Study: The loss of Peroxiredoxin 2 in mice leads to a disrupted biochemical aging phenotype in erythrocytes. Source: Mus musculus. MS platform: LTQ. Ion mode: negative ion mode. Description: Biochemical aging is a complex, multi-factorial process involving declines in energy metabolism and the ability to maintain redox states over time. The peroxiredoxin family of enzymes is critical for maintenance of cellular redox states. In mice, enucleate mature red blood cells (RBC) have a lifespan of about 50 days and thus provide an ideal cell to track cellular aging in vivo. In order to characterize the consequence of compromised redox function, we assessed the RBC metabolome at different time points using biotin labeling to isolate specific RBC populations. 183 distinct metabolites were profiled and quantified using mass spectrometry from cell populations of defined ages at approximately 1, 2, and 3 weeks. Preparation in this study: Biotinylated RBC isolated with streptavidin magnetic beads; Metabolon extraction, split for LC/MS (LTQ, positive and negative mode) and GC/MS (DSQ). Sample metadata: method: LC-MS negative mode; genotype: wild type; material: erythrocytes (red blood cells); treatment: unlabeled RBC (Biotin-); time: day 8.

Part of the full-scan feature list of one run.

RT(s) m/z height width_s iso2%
252 266.7 2.7e3 5 -
252 417.6 2.1e3 4 -
252 375.0 1.9e3 3 -
252 686.5 1.8e3 2 -
252 426.5 1.7e3 2 -
252 291.0 1.7e3 4 -
252 416.6 1.5e3 3 -
253 258.6 2.1e3 3 -
253 335.4 2.0e3 10 -
253 341.2 1.9e3 18 -
253 548.1 1.9e3 4 -
253 485.5 1.6e3 4 -
253 456.7 1.5e3 6 -
253 440.4 4.6e3 16 -
253 342.5 2.0e3 9 -
253 398.6 1.7e3 9 -
253 402.0 1.7e3 5 -
253 586.0 1.6e3 6 -
253 452.9 1.5e3 3 -
253 614.9 1.5e3 3 -
253 324.3 1.4e3 10 -
254 371.2 2.4e3 10 -
254 396.4 2.3e3 9 -
254 459.1 2.2e3 3 -
254 590.9 1.9e3 3 -
254 381.3 1.8e3 2 -
254 448.6 1.8e3 4 -
254 493.7 1.6e3 5 -
254 537.9 1.6e3 2 -
254 518.3 1.6e3 2 -
254 479.9 1.5e3 4 -
254 331.1 1.4e3 4 -
254 475.4 1.4e3 9 -
254 418.5 4.0e3 4 -
254 333.6 3.6e3 16 -
254 140.2 2.2e3 26 -
254 370.5 2.1e3 2 -
254 533.4 1.6e3 2 -
254 454.5 1.6e3 9 -
254 336.9 1.5e3 8 -
254 430.0 1.5e3 3 -
255 372.4 3.4e3 5 -
255 156.3 3.1e3 6 -
255 446.5 2.0e3 5 -
255 543.8 1.8e3 4 -
255 400.0 1.6e3 5 -
255 469.8 1.5e3 2 -
255 468.7 1.4e3 2 -
255 339.2 2.6e3 10 -
255 223.1 2.4e3 14 -
255 471.8 1.9e3 2 -
255 486.6 1.7e3 7 -
255 563.4 1.5e3 3 -
255 424.6 1.5e3 7 -
255 446.0 1.4e3 7 -
255 304.4 1.4e3 13 -
255 274.9 2.5e3 5 -
255 348.4 2.0e3 12 -
255 476.6 1.6e3 7 -
255 420.5 1.5e3 7 -
255 395.7 1.4e3 14 -
256 194.2 3.3e3 15 -
256 436.8 1.9e3 4 -
256 462.1 1.7e3 7 -
256 360.0 1.7e3 3 -
256 519.5 1.6e3 2 -
256 550.2 1.5e3 3 -
256 418.2 4.5e3 3 -
256 392.4 2.4e3 2 -
256 327.5 2.2e3 9 -
256 251.9 1.9e3 5 -
256 415.4 1.8e3 5 -
256 340.4 1.7e3 7 -
256 332.6 1.6e3 9 -
256 381.7 1.5e3 3 -
256 473.5 1.5e3 4 -
256 659.1 1.4e3 3 -
256 482.4 1.4e3 10 -
257 350.5 2.5e3 6 -
257 396.7 2.4e3 2 -
257 224.2 2.4e3 6 -
257 425.5 1.8e3 3 -
257 441.6 1.7e3 5 -
257 631.6 1.6e3 4 -
257 386.7 2.2e3 4 -
257 344.2 2.1e3 6 -
257 302.6 2.0e3 6 -
257 435.5 1.8e3 8 -
257 540.4 1.7e3 6 -
257 632.4 1.5e3 2 -
257 437.7 1.5e3 5 -
257 646.7 1.5e3 5 -
257 494.8 1.4e3 3 -
258 428.4 2.5e3 4 -
258 568.4 1.6e3 4 -
258 551.0 1.5e3 6 -
258 409.6 1.5e3 8 -
258 585.1 1.5e3 3 -
258 432.5 1.5e3 15 -
258 540.8 1.4e3 7 -
258 362.2 1.4e3 5 -
258 426.0 1.4e3 5 -
258 373.0 3.3e3 6 -
258 329.5 3.1e3 5 -
258 484.3 2.5e3 4 -
258 366.8 2.2e3 3 -
258 377.0 1.4e3 3 -
259 127.2 6.4e3 4 -
259 300.8 3.2e3 6 -
259 390.8 1.7e3 4 -
259 685.4 1.6e3 2 -
259 463.4 1.6e3 5 -
259 511.1 1.5e3 4 -
259 537.3 1.4e3 5 -
259 195.1 6.3e3 4 -
259 416.1 4.8e3 4 -
259 196.1 2.6e3 6 -
259 394.5 2.2e3 2 -
259 372.2 2.1e3 3 -
259 515.8 2.0e3 4 -
259 345.2 1.9e3 4 -
259 412.6 1.8e3 5 -
259 351.5 1.8e3 3 -
259 387.7 1.7e3 10 -
259 422.1 1.5e3 2 -
259 366.4 1.4e3 10 -
259 670.1 1.4e3 7 -
260 418.4 4.0e3 3 -
260 400.3 3.1e3 9 -
260 641.4 3.0e3 6 -
260 338.5 2.6e3 11 -
260 378.7 2.0e3 12 -
260 524.8 1.6e3 3 -
260 402.6 1.5e3 3 -
260 438.4 1.5e3 5 -
260 469.0 1.5e3 2 -
260 612.8 1.4e3 5 -
260 427.2 2.2e3 7 -
260 392.2 1.7e3 7 -
260 442.4 1.6e3 3 -
260 730.7 1.6e3 4 -
260 238.2 1.6e3 16 -
260 520.5 1.5e3 4 -
260 392.7 2.7e3 3 -
260 314.6 2.5e3 5 -
260 363.2 2.1e3 6 -
260 623.6 1.7e3 4 -
260 478.8 1.6e3 5 -
261 261.2 5.2e3 2 -
261 944.4 4.7e3 3 -
261 268.3 1.9e3 4 -
261 521.3 1.8e3 3 -
261 305.4 1.8e3 3 -
261 688.4 1.4e3 6 -
261 618.8 3.3e3 3 -
261 248.2 3.1e3 4 -
261 548.3 2.5e3 2 -
261 617.1 2.2e3 5 -
261 262.3 1.8e3 3 -
261 321.6 1.6e3 5 -
261 676.3 1.4e3 3 -
262 534.2 1.1e4 2 10
262 617.8 3.7e3 2 -
262 399.3 2.8e3 5 -
262 641.1 2.5e3 5 -
262 302.5 1.9e3 3 -
262 555.6 1.7e3 5 -
262 274.3 2.9e3 2 -
262 639.3 2.4e3 3 -
262 326.1 2.0e3 7 -
262 352.6 2.0e3 9 -
262 411.6 1.7e3 3 -
262 355.4 1.6e3 3 -
262 701.4 1.5e3 3 -
263 228.4 9.8e3 3 -
263 259.2 4.7e3 2 -
263 431.0 1.9e3 2 -
263 424.6 2.1e3 2 -
263 427.1 1.8e3 5 -
263 371.9 1.8e3 6 -
264 374.9 4.5e3 3 -
264 353.3 2.6e3 4 -
264 608.1 2.0e3 4 -
264 309.2 2.0e3 3 -
264 500.8 1.8e3 4 -
264 480.5 1.7e3 3 -
264 522.3 1.5e3 3 -
264 436.8 1.5e3 3 -
264 388.3 1.5e3 3 -
264 446.9 1.4e3 9 -
264 312.7 6.3e3 5 -
264 412.9 1.9e3 8 -
264 435.5 1.9e3 3 -
264 310.4 1.7e3 5 -
264 356.0 1.5e3 10 -
264 477.8 1.4e3 3 -
264 627.1 1.4e3 2 -
264 342.4 1.4e3 3 -
265 324.8 2.7e3 5 -
265 373.9 2.4e3 4 -
